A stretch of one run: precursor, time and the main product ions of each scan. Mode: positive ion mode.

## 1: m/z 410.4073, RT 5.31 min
Ion m/z | INTENSITY %
---: | ---:
410.4099 | 100
393.2913 | 85
149.0227 | 45
59.0623 | 41
150.0262 | 37
132.1378 | 23
151.0268 | 22
352.3604 | 8
392.2892 | 7
281.1605 | 4
280.1618 | 4
168.0353 | 4
169.0417 | 4
132.1079 | 3
71.0848 | 2
375.3147 | 2
88.1116 | 2
262.1485 | 2
167.0372 | 2
281.1754 | 2

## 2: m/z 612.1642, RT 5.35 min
Ion m/z | INTENSITY %
---: | ---:
612.1626 | 100
281.0506 | 86
355.0698 | 83
297.0812 | 53
223.0627 | 27
595.1370 | 24
207.0312 | 12
299.0606 | 9
373.0818 | 8
371.1016 | 6
267.0001 | 5
265.0171 | 2
487.0544 | 2

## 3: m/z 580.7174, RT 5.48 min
Ion m/z | INTENSITY %
---: | ---:
302.1438 | 100
301.1407 | 94
580.7161 | 49
88.1123 | 21

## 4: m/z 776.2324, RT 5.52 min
Ion m/z | INTENSITY %
---: | ---:
776.2310 | 100
371.1003 | 35
355.0695 | 32
445.1196 | 20
429.0880 | 18
741.1934 | 14
281.0504 | 13
503.1066 | 13
341.0164 | 11
297.0816 | 5
223.0627 | 5
519.1387 | 5
266.9983 | 4
389.1113 | 2
415.0339 | 2
207.0311 | 1
221.0822 | 1
725.1668 | 1
147.0643 | 1

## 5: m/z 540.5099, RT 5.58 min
Ion m/z | INTENSITY %
---: | ---:
540.5081 | 100
59.0626 | 23
523.4056 | 10
88.1147 | 4
523.1059 | 3
482.2708 | 3
464.4567 | 2
523.4821 | 2
261.1068 | 2
133.0884 | 1
487.4516 | 1
262.1335 | 1
496.3054 | 1
464.4354 | 1
105.0303 | 1
262.1118 | 1

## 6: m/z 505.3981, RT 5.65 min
Ion m/z | INTENSITY %
---: | ---:
505.4022 | 100
59.0627 | 16
392.2884 | 3
470.3698 | 1
115.1249 | 1
149.0242 | 1
392.2770 | 1
150.0244 | 1
115.0843 | 1
227.0888 | 1
114.0904 | 1

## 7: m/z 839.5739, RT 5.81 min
Ion m/z | INTENSITY %
---: | ---:
579.5315 | 100
839.5765 | 24
822.5526 | 13
449.3565 | 9

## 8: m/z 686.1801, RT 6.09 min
Ion m/z | INTENSITY %
---: | ---:
686.1823 | 100
355.0695 | 68
371.1010 | 64
281.0506 | 17
391.2843 | 17
223.0629 | 9
429.0891 | 9
297.0826 | 8
266.9989 | 8
279.1586 | 5
149.0223 | 5
373.0802 | 4
669.1579 | 3
341.0183 | 3
207.0315 | 3

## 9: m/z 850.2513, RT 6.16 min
Ion m/z | INTENSITY %
---: | ---:
850.2496 | 100
355.0693 | 33
371.1002 | 28
445.1184 | 18
815.2137 | 16
429.0859 | 15
341.0178 | 8
281.0508 | 8
503.1062 | 5
519.1379 | 3
297.0806 | 3
223.0628 | 3
266.9985 | 3
577.1249 | 3
415.0361 | 1
221.0838 | 1
389.1118 | 1
593.1607 | 1
463.1291 | 1
799.1807 | 1
207.0314 | 1

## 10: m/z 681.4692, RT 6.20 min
Ion m/z | INTENSITY %
---: | ---:
681.4731 | 100
119.0859 | 14
664.4551 | 8
608.3749 | 2
291.1924 | 1
621.1976 | 1
552.3404 | 1
496.2608 | 1
620.9975 | 1
619.2156 | 1
551.3287 | 1
413.2769 | 1
621.4521 | 1
621.2515 | 1
561.3784 | 1
561.3503 | 1
637.1073 | 1
620.3400 | 1

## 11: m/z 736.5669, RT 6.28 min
Ion m/z | INTENSITY %
---: | ---:
736.5605 | 100
707.0243 | 7
534.5257 | 6
516.5148 | 6
469.8077 | 2
696.4553 | 2
294.2800 | 1
707.5236 | 1
551.5111 | 1
734.2150 | 1
696.4819 | 1

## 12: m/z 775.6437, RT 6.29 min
Ion m/z | INTENSITY %
---: | ---:
717.5884 | 100
184.0728 | 20
775.6415 | 18

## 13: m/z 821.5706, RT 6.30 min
Ion m/z | INTENSITY %
---: | ---:
739.5690 | 100
821.5746 | 94
680.4974 | 25
556.4977 | 7
556.5205 | 4
763.5930 | 2

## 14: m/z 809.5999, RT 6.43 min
Ion m/z | INTENSITY %
---: | ---:
722.4786 | 100
809.5956 | 88
721.4718 | 11
579.5381 | 7
452.2224 | 5
764.5375 | 4
451.2184 | 4
806.9391 | 3
59.0623 | 3
580.5397 | 3

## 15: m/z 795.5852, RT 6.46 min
Ion m/z | INTENSITY %
---: | ---:
579.5342 | 100
778.5596 | 19
795.5859 | 15

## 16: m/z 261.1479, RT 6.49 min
Ion m/z | INTENSITY %
---: | ---:
98.9753 | 100
141.0021 | 37
201.0609 | 31
200.0630 | 28
159.0260 | 28
99.9800 | 24
140.0028 | 21
244.1793 | 21
159.9964 | 17
88.1129 | 17
160.0411 | 6

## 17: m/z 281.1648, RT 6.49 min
Ion m/z | INTENSITY %
---: | ---:
151.0282 | 100
150.0263 | 81
149.0220 | 56
281.1646 | 23
207.0921 | 21
206.0886 | 8
122.0329 | 4
121.0279 | 4
205.0938 | 2

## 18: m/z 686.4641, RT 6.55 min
Ion m/z | INTENSITY %
---: | ---:
391.2837 | 100
279.1576 | 33
149.0234 | 29
205.0854 | 9
167.0331 | 7
261.1483 | 4
371.1054 | 3
355.0739 | 3
413.2977 | 3
408.3128 | 3
113.1331 | 2

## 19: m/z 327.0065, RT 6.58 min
Ion m/z | INTENSITY %
---: | ---:
327.0074 | 100
98.9829 | 92
251.0014 | 89
215.0251 | 79
174.9891 | 71
153.0710 | 43
251.0459 | 42
152.0617 | 41
168.0563 | 30
228.0886 | 22
229.1039 | 18
149.0251 | 12
59.0614 | 10
151.0495 | 9
228.1054 | 9
227.0888 | 9
175.0155 | 8
309.2425 | 8
233.0376 | 7
77.0375 | 5
233.0487 | 4
222.9983 | 4
202.0705 | 4

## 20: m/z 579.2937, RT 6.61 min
Ion m/z | INTENSITY %
---: | ---:
301.1405 | 100
579.2934 | 19

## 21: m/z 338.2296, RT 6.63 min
Ion m/z | INTENSITY %
---: | ---:
59.0624 | 100
60.0651 | 14
60.0813 | 12
280.1050 | 6
256.2609 | 5
321.2594 | 4
149.0252 | 4
279.1538 | 4
303.3255 | 3
205.0875 | 2
69.0725 | 2

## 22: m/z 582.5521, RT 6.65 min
Ion m/z | INTENSITY %
---: | ---:
582.5453 | 100
301.1332 | 18
302.1471 | 17
303.1449 | 15
565.4221 | 14
491.3798 | 11
547.4377 | 9
547.4807 | 9
304.1534 | 7
546.5135 | 3
529.5037 | 3
477.2315 | 3
304.1381 | 3
565.5547 | 2
59.0612 | 2
191.0901 | 2
303.1744 | 2
283.2603 | 2
59.0682 | 1
191.1048 | 1

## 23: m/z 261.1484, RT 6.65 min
Ion m/z | INTENSITY %
---: | ---:
98.9788 | 100
99.9775 | 53
201.0559 | 41
160.0401 | 33
159.0328 | 26
261.1511 | 25
201.0717 | 22
158.9968 | 20
226.1435 | 16
98.9665 | 16
141.0070 | 12

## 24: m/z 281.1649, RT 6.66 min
Ion m/z | INTENSITY %
---: | ---:
151.0282 | 100
150.0262 | 81
149.0232 | 55
281.1653 | 30
207.0913 | 21
206.0878 | 8
205.0862 | 4
122.0310 | 3
121.0281 | 3

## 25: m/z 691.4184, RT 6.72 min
Ion m/z | INTENSITY %
---: | ---:
413.2653 | 100
691.4177 | 29
301.1402 | 29

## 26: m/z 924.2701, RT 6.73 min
Ion m/z | INTENSITY %
---: | ---:
924.2719 | 100
371.1017 | 24
355.0699 | 22
429.0887 | 20
445.1208 | 15
889.2313 | 15
341.0178 | 6
281.0507 | 5
519.1412 | 3
503.1100 | 3
297.0826 | 2
266.9984 | 2
223.0633 | 2
651.1417 | 1
415.0361 | 1
221.0833 | 1
577.1257 | 1
593.1578 | 1
873.2003 | 1
921.3171 | 1
667.1757 | 1
207.0301 | 1
295.1038 | 1

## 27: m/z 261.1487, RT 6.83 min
Ion m/z | INTENSITY %
---: | ---:
98.9753 | 100
99.9803 | 37
158.9975 | 33
141.0052 | 27
139.9982 | 27
159.9973 | 23
200.9690 | 23
201.0611 | 21
244.1532 | 18
159.0265 | 17
160.0327 | 14
140.9732 | 14
160.0426 | 12
244.1951 | 10
220.0842 | 10
159.0352 | 9
228.1148 | 8
201.0234 | 7
242.9825 | 6
56.9679 | 6
220.0182 | 6
184.0900 | 5
113.0603 | 4
243.1310 | 4
226.1476 | 4
201.0082 | 4
244.1339 | 4
177.0455 | 3
54.9875 | 3
159.9789 | 3
140.9563 | 3

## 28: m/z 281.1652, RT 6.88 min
Ion m/z | INTENSITY %
---: | ---:
151.0277 | 100
150.0260 | 89
149.0225 | 61
281.1659 | 30
207.0903 | 20
206.0890 | 9
205.0833 | 4
121.0287 | 3
122.0303 | 3
123.0329 | 3

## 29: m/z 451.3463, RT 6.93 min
Ion m/z | INTENSITY %
---: | ---:
451.3453 | 100
59.0614 | 37
60.0654 | 10
173.0779 | 9
392.2808 | 8
301.1478 | 4
149.0226 | 3
433.0977 | 2
60.0804 | 2
352.3600 | 1
102.1249 | 1
181.0777 | 1

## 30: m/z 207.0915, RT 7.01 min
Ion m/z | INTENSITY %
---: | ---:
165.9609 | 100
151.0295 | 62
150.0257 | 48
119.0879 | 22
148.1100 | 22
149.0364 | 18
172.1014 | 17
121.9746 | 14
59.0557 | 12
161.1042 | 11
124.9403 | 10
124.0872 | 10
165.0903 | 8
119.0294 | 7
87.0396 | 6
191.0051 | 6
189.1313 | 6
164.9498 | 6
162.0533 | 5
161.1347 | 5
147.0538 | 5
64.9799 | 5
62.9873 | 5
62.9280 | 5
80.9492 | 5
123.0345 | 5
107.9651 | 4
105.0303 | 4
165.1052 | 4

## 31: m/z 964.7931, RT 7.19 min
Ion m/z | INTENSITY %
---: | ---:
574.5156 | 100
964.7905 | 60
413.2641 | 20

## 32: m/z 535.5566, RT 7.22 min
Ion m/z | INTENSITY %
---: | ---:
265.2718 | 100
264.2681 | 95
517.5131 | 30
283.2819 | 14
282.2784 | 14
505.5155 | 9
253.2715 | 9
252.2679 | 8
533.8240 | 2
271.2826 | 2
270.2785 | 2

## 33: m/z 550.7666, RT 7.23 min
Ion m/z | INTENSITY %
---: | ---:
264.2838 | 100
515.4611 | 80
490.3900 | 58
177.1270 | 47
238.1714 | 41
534.5208 | 41
59.0641 | 20
88.1124 | 8

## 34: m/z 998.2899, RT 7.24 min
Ion m/z | INTENSITY %
---: | ---:
998.2885 | 100
371.1011 | 17
355.0692 | 14
963.2496 | 12
429.0891 | 12
445.1208 | 11
503.1072 | 6
341.0183 | 4
281.0507 | 4
519.1396 | 2
266.9994 | 1
297.0820 | 1
223.0624 | 1
415.0362 | 1
221.0842 | 1
995.0879 | 1
741.1856 | 1
725.1633 | 1

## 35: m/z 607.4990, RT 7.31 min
Ion m/z | INTENSITY %
---: | ---:
607.5048 | 100
59.0624 | 12

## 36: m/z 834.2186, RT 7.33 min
Ion m/z | INTENSITY %
---: | ---:
834.2177 | 100
371.0992 | 29
355.0692 | 22
445.1195 | 17
429.0877 | 11
341.0144 | 7
579.5303 | 5
281.0498 | 5
223.0587 | 4
266.9992 | 3
297.0865 | 3
503.1123 | 2
580.5462 | 2
341.0342 | 2
774.4560 | 1
447.1003 | 1
831.5599 | 1
774.5065 | 1
731.4421 | 1
579.5616 | 1

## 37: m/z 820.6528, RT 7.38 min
Ion m/z | INTENSITY %
---: | ---:
762.5969 | 100
820.6500 | 21
184.0724 | 10

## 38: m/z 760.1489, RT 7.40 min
Ion m/z | INTENSITY %
---: | ---:
579.5433 | 100
579.5135 | 67
715.4406 | 67
371.0999 | 32
355.0569 | 31
355.0934 | 31
603.8923 | 31
445.1237 | 26
281.0359 | 21
417.0409 | 17
580.5273 | 10
492.3282 | 9
492.3563 | 9

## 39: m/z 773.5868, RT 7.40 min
Ion m/z | INTENSITY %
---: | ---:
762.5986 | 100
773.5890 | 16
725.5098 | 15
184.0729 | 13
763.5978 | 6
601.5149 | 4
579.5312 | 3

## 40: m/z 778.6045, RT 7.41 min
Ion m/z | INTENSITY %
---: | ---:
778.6052 | 100
579.5304 | 45
720.5529 | 30
743.6207 | 5
593.5591 | 3
769.6255 | 2
327.2913 | 1
473.3473 | 1
59.0626 | 1
743.6525 | 1
253.2652 | 1
776.1213 | 1

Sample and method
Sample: material: lipid standards; run type: standard; method: positive mode QTOF
Data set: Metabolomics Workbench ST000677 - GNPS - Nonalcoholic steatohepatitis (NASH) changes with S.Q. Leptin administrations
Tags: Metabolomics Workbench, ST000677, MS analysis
